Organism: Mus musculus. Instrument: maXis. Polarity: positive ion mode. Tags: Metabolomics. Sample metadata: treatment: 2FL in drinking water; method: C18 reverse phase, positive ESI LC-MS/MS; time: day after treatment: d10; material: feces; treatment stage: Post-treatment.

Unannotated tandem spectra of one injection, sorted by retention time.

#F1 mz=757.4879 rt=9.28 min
ABUNDANT [>30%]: m/z 757.489
LOW ABUNDANCE [<10%]: m/z 755.431	732.456	679.431	621.393	505.312	447.275	440.747	433.241	389.231	371.230	346.178	331.192	233.163	175.125	157.115	157.095	117.087

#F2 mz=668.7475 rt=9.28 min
ABUNDANT [>30%]: m/z 668.746
LOW ABUNDANCE [<10%]: m/z 666.400	666.057	650.368	649.406	633.871	627.392	556.335	454.764	453.772	424.250	419.242	331.195	256.152	175.126	144.072	117.088	115.070

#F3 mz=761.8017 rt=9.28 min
ABUNDANT [>30%]: m/z 761.801	758.991	758.493	757.992
LESS ABUNDANT [10-30%]: m/z 760.001	759.495	757.488
LOW ABUNDANCE [<10%]: m/z 758.898	728.972	728.462	707.754	707.409	702.446	651.405	349.169	188.094	175.128	157.116

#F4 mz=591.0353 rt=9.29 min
ABUNDANT [>30%]: m/z 591.035
LOW ABUNDANCE [<10%]: m/z 588.353	584.846	549.335	507.305	505.305	498.814	477.259	453.256	447.277	435.238	418.236	409.252	386.200	352.200	313.187	273.157	117.089

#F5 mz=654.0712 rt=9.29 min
ABUNDANT [>30%]: m/z 654.070
LOW ABUNDANCE [<10%]: m/z 652.384	652.061	651.715	651.385	625.356	535.311	447.755	446.268	433.258	433.231	393.196	389.232	380.208	352.202	175.126	133.081	117.087

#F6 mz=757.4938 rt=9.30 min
ABUNDANT [>30%]: m/z 757.494
LOW ABUNDANCE [<10%]: m/z 737.466	733.137	732.799	732.462	732.127	679.432	622.401	621.398	563.355	506.318	505.315	447.277	389.237	233.167	186.117	117.086	99.075

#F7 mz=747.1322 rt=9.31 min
ABUNDANT [>30%]: m/z 747.133
LESS ABUNDANT [10-30%]: m/z 621.404	505.320	447.278	389.238
LOW ABUNDANCE [<10%]: m/z 680.450	679.441	622.403	564.359	563.360	503.301	331.198	313.186	233.168	186.118	175.127	117.087	99.077

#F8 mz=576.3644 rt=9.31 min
ABUNDANT [>30%]: m/z 576.363
LESS ABUNDANT [10-30%]: m/z 563.355	447.279
LOW ABUNDANCE [<10%]: m/z 574.045	521.315	505.357	504.308	448.282	445.273	417.253	391.219	389.242	379.745	371.227	349.163	344.701	330.187	191.123

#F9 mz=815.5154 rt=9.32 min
ABUNDANT [>30%]: m/z 815.514
LOW ABUNDANCE [<10%]: m/z 795.489	786.517	779.489	767.493	762.816	762.131	761.806	761.458	709.439	651.413	649.397	621.408	447.271	389.244	313.187	175.126	117.088

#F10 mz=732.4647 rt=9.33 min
ABUNDANT [>30%]: m/z 732.466
LOW ABUNDANCE [<10%]: m/z 729.770	729.465	681.433	673.445	673.098	672.788	672.754	511.308	447.278	435.246	425.253	177.108	175.130	166.088	133.084	115.072	89.056

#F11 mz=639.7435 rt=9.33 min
ABUNDANT [>30%]: m/z 639.740
LOW ABUNDANCE [<10%]: m/z 637.402	637.045	563.359	505.328	460.268	447.279	433.231	419.247	417.244	403.714	389.245	375.227	255.151	184.886	133.085	117.088	99.079

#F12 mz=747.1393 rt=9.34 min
ABUNDANT [>30%]: m/z 747.139
LESS ABUNDANT [10-30%]: m/z 505.324	447.282
LOW ABUNDANCE [<10%]: m/z 738.485	737.485	687.441	679.444	677.424	621.405	564.367	563.364	389.243	331.200	313.189	233.168	186.119	175.128	117.088

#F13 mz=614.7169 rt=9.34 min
ABUNDANT [>30%]: m/z 614.714
LOW ABUNDANCE [<10%]: m/z 595.720	595.383	579.322	563.365	549.334	504.315	475.799	475.290	447.285	419.252	405.196	389.238	347.166	255.151	159.135	133.084	117.086

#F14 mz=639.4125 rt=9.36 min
ABUNDANT [>30%]: m/z 639.413
LOW ABUNDANCE [<10%]: m/z 637.416	637.062	636.912	563.371	505.324	466.257	447.290	424.751	409.253	407.214	389.244	380.242	177.110	175.127	117.089	115.073	103.038

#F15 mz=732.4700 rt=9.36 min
ABUNDANT [>30%]: m/z 732.471
LOW ABUNDANCE [<10%]: m/z 730.128	729.469	729.126	677.438	607.393	607.359	563.368	454.285	447.282	403.234	391.226	388.227	375.216	233.174	175.132	144.074	117.090

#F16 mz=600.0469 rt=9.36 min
ABUNDANT [>30%]: m/z 600.046
LOW ABUNDANCE [<10%]: m/z 593.336	540.327	506.328	505.330	502.332	477.279	463.239	453.272	447.285	424.266	395.743	389.240	371.227	361.179	314.190	135.102	117.086

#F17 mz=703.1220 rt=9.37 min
ABUNDANT [>30%]: m/z 703.121
LOW ABUNDANCE [<10%]: m/z 701.100	700.435	700.089	654.416	648.928	468.283	447.265	446.278	435.250	367.212	343.203	313.197	226.952	133.086	117.089	115.071	87.042

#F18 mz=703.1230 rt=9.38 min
ABUNDANT [>30%]: m/z 703.122
LOW ABUNDANCE [<10%]: m/z 700.782	700.427	667.415	654.424	651.413	521.321	475.285	435.255	389.216	363.184	359.221	233.171	177.116	175.133	151.084	133.084	108.084

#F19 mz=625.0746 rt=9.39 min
ABUNDANT [>30%]: m/z 625.074
LESS ABUNDANT [10-30%]: m/z 622.024
LOW ABUNDANCE [<10%]: m/z 623.376	623.026	621.412	540.004	519.310	505.328	479.277	447.293	435.250	389.252	363.192	331.206	313.197	233.173	117.090	99.078

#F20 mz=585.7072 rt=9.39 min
ABUNDANT [>30%]: m/z 585.706
LESS ABUNDANT [10-30%]: m/z 582.899	375.197
LOW ABUNDANCE [<10%]: m/z 583.384	583.330	566.707	566.038	563.325	561.367	549.313	505.322	447.289	446.787	403.231	389.248	166.082	117.093	103.039

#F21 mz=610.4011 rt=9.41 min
ABUNDANT [>30%]: m/z 610.400
LOW ABUNDANCE [<10%]: m/z 607.709	607.399	505.326	477.307	449.284	447.289	435.253	417.253	389.247	351.213	333.181	319.168	255.154	157.119	117.089	108.082	87.041

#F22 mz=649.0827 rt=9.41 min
ABUNDANT [>30%]: m/z 649.083
LOW ABUNDANCE [<10%]: m/z 625.409	625.072	624.744	621.402	563.371	505.327	497.304	447.282	439.250	389.242	349.173	317.158	313.198	175.131	157.123	133.084	117.090

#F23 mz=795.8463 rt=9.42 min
ABUNDANT [>30%]: m/z 795.845
LESS ABUNDANT [10-30%]: m/z 794.022	793.520
LOW ABUNDANCE [<10%]: m/z 741.805	679.449	621.410	563.369	549.357	505.327	491.312	447.289	433.269	389.246	375.226	313.203	157.120	117.090	115.073

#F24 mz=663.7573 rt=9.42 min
ABUNDANT [>30%]: m/z 663.756
LESS ABUNDANT [10-30%]: m/z 661.424	661.165
LOW ABUNDANCE [<10%]: m/z 661.668	660.914	644.427	639.747	639.412	610.061	519.333	505.331	497.316	493.296	448.292	175.134	133.083	117.089	99.081

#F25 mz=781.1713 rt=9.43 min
ABUNDANT [>30%]: m/z 781.171
LOW ABUNDANCE [<10%]: m/z 779.517	778.145	734.452	732.474	732.150	679.447	621.420	563.369	505.329	454.768	447.289	389.240	186.122	177.111	144.074	115.074	108.082

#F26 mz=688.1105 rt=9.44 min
ABUNDANT [>30%]: m/z 688.110
LOW ABUNDANCE [<10%]: m/z 686.090	682.434	621.408	490.309	482.313	477.297	447.282	424.267	419.247	418.750	410.245	393.204	361.211	349.176	331.204	133.084	103.036

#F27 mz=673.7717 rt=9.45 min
ABUNDANT [>30%]: m/z 673.769
LOW ABUNDANCE [<10%]: m/z 672.172	671.923	671.744	671.419	671.084	625.087	581.344	446.274	425.259	419.253	377.208	233.171	175.129	157.118	133.082	117.089	115.073

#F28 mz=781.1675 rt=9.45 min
ABUNDANT [>30%]: m/z 781.169
LOW ABUNDANCE [<10%]: m/z 779.522	737.481	726.799	679.451	621.409	563.368	505.324	447.285	440.260	389.248	331.203	255.151	186.120	177.110	175.130	157.120	99.080

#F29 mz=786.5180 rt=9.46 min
ABUNDANT [>30%]: m/z 786.518
LOW ABUNDANCE [<10%]: m/z 766.813	766.482	766.157	737.483	680.440	679.445	622.411	621.401	563.359	506.321	505.320	447.281	389.241	371.228	233.169	186.120	117.088

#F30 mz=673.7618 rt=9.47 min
ABUNDANT [>30%]: m/z 673.760
LOW ABUNDANCE [<10%]: m/z 672.164	671.911	670.732	609.371	593.365	447.263	446.262	418.242	407.209	389.236	373.211	349.179	233.170	175.129	157.120	133.083	87.040

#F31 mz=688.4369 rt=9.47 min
ABUNDANT [>30%]: m/z 688.436
LOW ABUNDANCE [<10%]: m/z 685.753	679.435	672.171	634.389	621.390	563.360	527.321	503.302	490.789	447.279	440.252	371.228	175.129	117.087	115.071	108.082	99.075

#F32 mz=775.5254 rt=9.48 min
ABUNDANT [>30%]: m/z 751.802	751.471	737.480	679.445	621.400	563.360	505.319	447.281	389.241	186.118	175.129	117.088
LESS ABUNDANT [10-30%]: m/z 680.441	506.324	448.280	331.198	197.110	157.118

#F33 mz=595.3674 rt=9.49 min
ABUNDANT [>30%]: m/z 595.366
LOW ABUNDANCE [<10%]: m/z 592.644	579.339	563.349	507.297	505.308	489.278	447.270	433.221	409.245	405.217	402.223	389.231	375.178	366.210	347.184	289.154	117.086

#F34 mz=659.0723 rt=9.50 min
ABUNDANT [>30%]: m/z 659.072
LOW ABUNDANCE [<10%]: m/z 656.710	656.378	656.049	639.126	623.368	545.340	505.308	454.262	405.217	388.216	184.882	175.125	173.091	157.114	117.083	115.071	87.038

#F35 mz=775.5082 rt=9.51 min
ABUNDANT [>30%]: m/z 751.790	737.466	679.424	621.386	563.348	505.311	447.272	389.230	331.196	233.165	186.115	175.125	157.113	117.085
LESS ABUNDANT [10-30%]: m/z 752.120	751.460	503.293	371.221

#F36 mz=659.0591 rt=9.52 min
ABUNDANT [>30%]: m/z 659.058
LOW ABUNDANCE [<10%]: m/z 656.375	653.371	621.369	537.287	512.290	511.302	447.261	425.236	409.238	402.231	389.223	367.188	305.136	175.120	133.077	117.081	99.074

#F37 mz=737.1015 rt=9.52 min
ABUNDANT [>30%]: m/z 737.102
LOW ABUNDANCE [<10%]: m/z 735.426	734.077	688.734	682.749	665.394	623.355	461.261	435.229	431.227	418.222	417.239	396.212	305.137	133.078	117.083	115.066	99.072

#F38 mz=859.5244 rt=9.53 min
ABUNDANT [>30%]: m/z 859.526
LOW ABUNDANCE [<10%]: m/z 825.495	815.475	815.149	804.794	767.458	751.757	651.386	593.343	563.342	477.276	419.229	389.224	233.156	157.109	157.091	117.083	115.066

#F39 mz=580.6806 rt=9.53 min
ABUNDANT [>30%]: m/z 580.679
LOW ABUNDANCE [<10%]: m/z 569.029	563.335	549.311	505.300	477.274	459.235	447.259	446.244	429.247	419.229	409.234	390.225	389.226	331.191	313.176	117.087	79.061

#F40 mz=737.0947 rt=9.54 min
ABUNDANT [>30%]: m/z 737.095
LOW ABUNDANCE [<10%]: m/z 734.734	690.043	683.382	491.273	463.258	447.235	419.230	416.222	393.180	391.197	347.171	221.120	177.100	175.119	133.076	115.067	87.037

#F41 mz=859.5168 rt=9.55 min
ABUNDANT [>30%]: m/z 859.518
LOW ABUNDANCE [<10%]: m/z 856.859	856.187	855.465	815.811	815.473	815.133	814.806	801.478	800.795	800.463	800.128	563.333	505.305	389.222	175.118	147.089	117.083

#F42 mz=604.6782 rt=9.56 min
ABUNDANT [>30%]: m/z 604.680
LESS ABUNDANT [10-30%]: m/z 375.174
LOW ABUNDANCE [<10%]: m/z 602.337	586.011	581.331	580.665	549.320	525.807	519.277	518.274	447.248	389.214	380.221	352.177	317.134	255.132	186.103	144.069

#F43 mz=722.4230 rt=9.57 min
ABUNDANT [>30%]: m/z 722.424
LOW ABUNDANCE [<10%]: m/z 719.404	674.719	665.384	490.781	468.264	447.254	446.250	432.742	363.178	233.153	177.099	157.111	151.072	144.066	133.075	117.081	115.066

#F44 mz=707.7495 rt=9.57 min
ABUNDANT [>30%]: m/z 707.749
LOW ABUNDANCE [<10%]: m/z 705.426	705.388	705.062	704.730	695.402	659.055	658.724	653.709	521.290	439.242	417.232	410.227	391.207	389.220	388.215	313.174	175.121

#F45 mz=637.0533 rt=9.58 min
ABUNDANT [>30%]: m/z 635.369	634.696	634.365	634.024	505.296	490.277	461.258	447.260	435.223	432.235	410.223	389.219	377.184	374.196	319.152	186.111	175.119	117.084

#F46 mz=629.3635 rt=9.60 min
ABUNDANT [>30%]: m/z 629.364
LOW ABUNDANCE [<10%]: m/z 627.852	563.326	507.280	506.289	505.293	448.252	447.255	439.239	435.218	389.218	381.200	377.181	371.204	331.182	175.118	133.073	117.080

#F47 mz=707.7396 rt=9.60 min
ABUNDANT [>30%]: m/z 707.739
LOW ABUNDANCE [<10%]: m/z 704.722	683.362	675.409	653.694	653.365	563.315	540.297	521.282	505.284	449.237	439.234	419.219	418.218	389.211	133.076	117.079	99.071

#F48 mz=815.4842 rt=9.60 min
ABUNDANT [>30%]: m/z 815.486
LOW ABUNDANCE [<10%]: m/z 795.471	771.117	737.439	707.394	679.403	622.358	621.361	563.327	561.314	505.289	447.253	389.215	387.198	331.179	186.107	175.121	117.079

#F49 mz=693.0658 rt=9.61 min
ABUNDANT [>30%]: m/z 693.064
LOW ABUNDANCE [<10%]: m/z 690.920	690.382	690.045	667.358	638.694	609.325	497.272	491.292	477.261	463.240	435.218	424.235	347.174	177.095	175.116	133.076	99.071

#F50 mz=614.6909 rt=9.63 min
ABUNDANT [>30%]: m/z 614.691
LOW ABUNDANCE [<10%]: m/z 613.079	579.322	563.328	475.261	463.251	447.253	417.730	417.229	409.218	405.210	390.219	389.216	380.716	375.213	175.115	133.073	117.078

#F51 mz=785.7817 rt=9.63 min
ABUNDANT [>30%]: m/z 785.784
LOW ABUNDANCE [<10%]: m/z 739.406	737.087	731.743	731.424	726.411	726.087	527.283	465.243	454.244	447.239	430.252	346.164	144.064	117.081	115.067	89.053	87.035

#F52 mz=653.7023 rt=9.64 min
ABUNDANT [>30%]: m/z 653.703
LOW ABUNDANCE [<10%]: m/z 634.403	634.360	634.041	630.706	630.372	630.038	629.696	629.367	595.313	505.287	467.275	448.257	446.226	389.214	157.108	117.081	108.079

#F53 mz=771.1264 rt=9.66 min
ABUNDANT [>30%]: m/z 771.127
LOW ABUNDANCE [<10%]: m/z 768.767	768.452	768.104	724.413	722.773	722.427	717.415	717.080	678.405	475.273	447.248	389.218	177.104	157.112	144.068	133.077	117.084

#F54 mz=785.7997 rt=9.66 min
ABUNDANT [>30%]: m/z 785.802
LOW ABUNDANCE [<10%]: m/z 782.771	742.113	741.771	737.430	732.449	732.084	731.768	731.423	726.445	701.908	693.410	606.337	491.265	448.236	382.201	188.090	117.085

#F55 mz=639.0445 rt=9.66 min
ABUNDANT [>30%]: m/z 639.043
LOW ABUNDANCE [<10%]: m/z 637.387	636.884	621.382	615.375	615.037	614.701	563.343	519.795	505.302	490.289	447.266	432.241	389.223	380.220	239.132	133.076	117.082

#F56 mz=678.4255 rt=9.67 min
ABUNDANT [>30%]: m/z 678.425
LOW ABUNDANCE [<10%]: m/z 676.162	675.912	675.652	563.353	505.315	479.261	425.247	396.224	391.214	372.222	349.169	313.185	197.109	177.104	133.082	117.086	87.040

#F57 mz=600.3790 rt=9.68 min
ABUNDANT [>30%]: m/z 600.378
LOW ABUNDANCE [<10%]: m/z 563.348	540.833	505.315	447.274	429.263	419.244	409.249	395.231	390.229	387.218	361.201	197.107	186.117	175.125	117.087	115.070	108.082

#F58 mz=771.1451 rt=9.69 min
ABUNDANT [>30%]: m/z 771.146
LOW ABUNDANCE [<10%]: m/z 769.152	769.113	767.474	727.124	717.433	717.108	695.431	651.391	637.386	578.349	491.291	490.290	477.278	417.756	410.238	405.221	393.192

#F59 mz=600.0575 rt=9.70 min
ABUNDANT [>30%]: m/z 600.057
LOW ABUNDANCE [<10%]: m/z 598.026	593.381	563.367	540.340	535.335	505.331	496.315	477.291	447.283	424.264	395.244	389.245	371.225	313.191	302.199	175.127	117.089

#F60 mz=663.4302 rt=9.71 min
ABUNDANT [>30%]: m/z 663.431
LOW ABUNDANCE [<10%]: m/z 661.441	506.328	505.329	461.278	453.280	447.285	446.279	432.257	395.246	389.245	381.233	377.210	175.130	133.085	117.089	115.072	108.085

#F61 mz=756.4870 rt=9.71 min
ABUNDANT [>30%]: m/z 756.487
LOW ABUNDANCE [<10%]: m/z 753.480	723.454	708.465	708.122	707.789	707.470	702.107	599.391	593.373	484.281	477.303	447.284	439.254	391.230	338.189	177.112	117.088

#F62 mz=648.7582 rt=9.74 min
ABUNDANT [>30%]: m/z 648.757
LOW ABUNDANCE [<10%]: m/z 609.363	551.332	505.323	496.828	468.286	447.283	389.245	377.206	371.232	351.218	347.198	331.204	313.197	175.127	117.088	99.078	87.044

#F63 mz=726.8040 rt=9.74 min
ABUNDANT [>30%]: m/z 726.805
LOW ABUNDANCE [<10%]: m/z 724.448	724.119	723.462	678.774	678.445	678.103	609.364	504.320	468.295	461.288	439.270	432.262	419.255	377.208	373.220	133.083	117.088

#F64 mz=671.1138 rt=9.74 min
ABUNDANT [>30%]: m/z 649.421	649.092	648.756	563.369	483.297	454.277	447.288	438.276	425.253	421.235	389.242	380.237	363.195	313.193	233.173	175.129	133.083	117.089

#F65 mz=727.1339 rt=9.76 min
ABUNDANT [>30%]: m/z 727.134
LOW ABUNDANCE [<10%]: m/z 724.109	709.445	678.768	678.436	678.113	593.366	534.327	505.319	475.290	391.223	388.228	373.218	359.211	319.169	177.111	157.120	89.057

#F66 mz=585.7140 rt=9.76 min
ABUNDANT [>30%]: m/z 585.714
LOW ABUNDANCE [<10%]: m/z 584.114	583.860	583.373	549.349	505.316	460.788	460.293	447.281	445.258	402.249	375.219	373.232	342.200	331.201	233.172	117.090	108.082

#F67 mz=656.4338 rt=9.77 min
ABUNDANT [>30%]: m/z 634.411	563.364	548.343	519.317	505.324	490.296	461.278	447.281	438.786	432.263	409.260	403.240	389.240	313.193	233.170	175.128	133.084	117.088

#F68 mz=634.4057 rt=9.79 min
ABUNDANT [>30%]: m/z 634.405
LOW ABUNDANCE [<10%]: m/z 632.401	632.138	631.888	631.643	631.381	563.360	505.315	475.795	449.255	447.281	389.236	347.193	186.118	175.125	157.116	117.088	108.082

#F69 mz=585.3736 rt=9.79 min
ABUNDANT [>30%]: m/z 585.373
LOW ABUNDANCE [<10%]: m/z 582.368	563.354	561.339	549.343	505.324	503.297	459.783	448.278	447.276	433.264	389.238	375.216	373.234	255.146	150.092	117.089

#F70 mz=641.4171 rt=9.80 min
ABUNDANT [>30%]: m/z 639.392	563.361	526.316	468.778	468.285	447.278	446.273	410.742	410.245	409.253	391.214	389.240	381.228	333.175	177.105	175.130	117.088	115.071

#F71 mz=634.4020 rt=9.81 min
ABUNDANT [>30%]: m/z 634.401
LOW ABUNDANCE [<10%]: m/z 631.888	631.633	621.395	579.348	563.358	506.315	505.313	504.303	475.286	447.273	446.265	417.246	389.238	380.230	175.125	117.085	108.081

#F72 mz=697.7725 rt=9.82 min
ABUNDANT [>30%]: m/z 697.771
LOW ABUNDANCE [<10%]: m/z 695.419	694.763	678.440	649.074	648.740	621.398	505.314	483.280	445.278	419.246	417.250	388.229	233.165	191.121	175.127	133.078	117.087

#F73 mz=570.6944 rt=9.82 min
ABUNDANT [>30%]: m/z 570.695
LOW ABUNDANCE [<10%]: m/z 563.356	506.320	505.314	496.806	447.273	429.266	409.246	390.240	389.237	380.735	380.229	371.223	255.150	186.118	157.119	117.084	115.069

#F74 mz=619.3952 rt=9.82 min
ABUNDANT [>30%]: m/z 619.391
LOW ABUNDANCE [<10%]: m/z 593.361	563.351	557.989	539.987	506.315	505.313	477.970	477.286	475.974	453.277	447.276	424.251	405.229	389.238	117.086	99.076	87.047
